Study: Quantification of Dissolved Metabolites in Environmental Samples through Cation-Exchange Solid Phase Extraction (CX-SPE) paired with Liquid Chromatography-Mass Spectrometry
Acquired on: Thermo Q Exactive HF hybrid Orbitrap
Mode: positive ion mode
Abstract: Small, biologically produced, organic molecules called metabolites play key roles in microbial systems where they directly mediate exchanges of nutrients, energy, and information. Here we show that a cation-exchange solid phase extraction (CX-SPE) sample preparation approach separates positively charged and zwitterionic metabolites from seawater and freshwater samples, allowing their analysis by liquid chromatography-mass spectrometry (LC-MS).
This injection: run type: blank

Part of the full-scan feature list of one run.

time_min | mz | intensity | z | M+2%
0.26 | 298.176 | 3.5e4 | - | -
0.26 | 78.956 | 3.0e4 | - | -
0.26 | 135.102 | 2.8e4 | - | -
0.26 | 247.166 | 2.5e4 | - | -
0.26 | 340.268 | 2.4e4 | - | -
0.28 | 166.975 | 8.5e4 | - | -
0.28 | 91.051 | 7.2e4 | - | -
0.28 | 134.097 | 4.5e4 | - | -
0.28 | 198.149 | 1.9e4 | - | -
0.29 | 108.081 | 6.1e4 | - | -
0.29 | 90.011 | 4.4e4 | - | -
0.29 | 209.129 | 2.6e4 | - | -
0.29 | 314.018 | 2.5e4 | - | -
0.29 | 156.138 | 1.9e4 | - | -
0.31 | 80.948 | 5.4e4 | - | -
0.31 | 406.057 | 2.4e4 | - | -
0.31 | 300.195 | 2.2e4 | - | -
0.31 | 137.071 | 2.2e4 | - | -
0.31 | 61.062 | 2.2e4 | - | -
0.31 | 149.117 | 2.0e4 | - | -
0.32 | 93.034 | 2.8e4 | - | -
0.32 | 297.192 | 2.2e4 | - | -
0.32 | 106.066 | 2.2e4 | - | -
0.32 | 136.994 | 2.0e4 | - | -
0.32 | 110.080 | 2.0e4 | - | -
0.32 | 102.075 | 2.0e4 | - | -
0.34 | 282.030 | 7.5e4 | - | -
0.34 | 397.974 | 5.6e4 | - | -
0.34 | 398.125 | 5.5e4 | - | -
0.34 | 442.275 | 5.5e4 | - | -
0.34 | 294.952 | 4.8e4 | - | -
0.34 | 144.927 | 4.7e4 | - | -
0.34 | 144.081 | 3.6e4 | - | -
0.34 | 213.160 | 3.2e4 | - | -
0.34 | 130.065 | 2.8e4 | - | -
0.34 | 170.118 | 2.7e4 | - | -
0.34 | 165.139 | 2.1e4 | - | -
0.34 | 96.058 | 2.1e4 | - | -
0.34 | 255.207 | 2.0e4 | - | -
0.34 | 329.171 | 1.8e4 | - | -
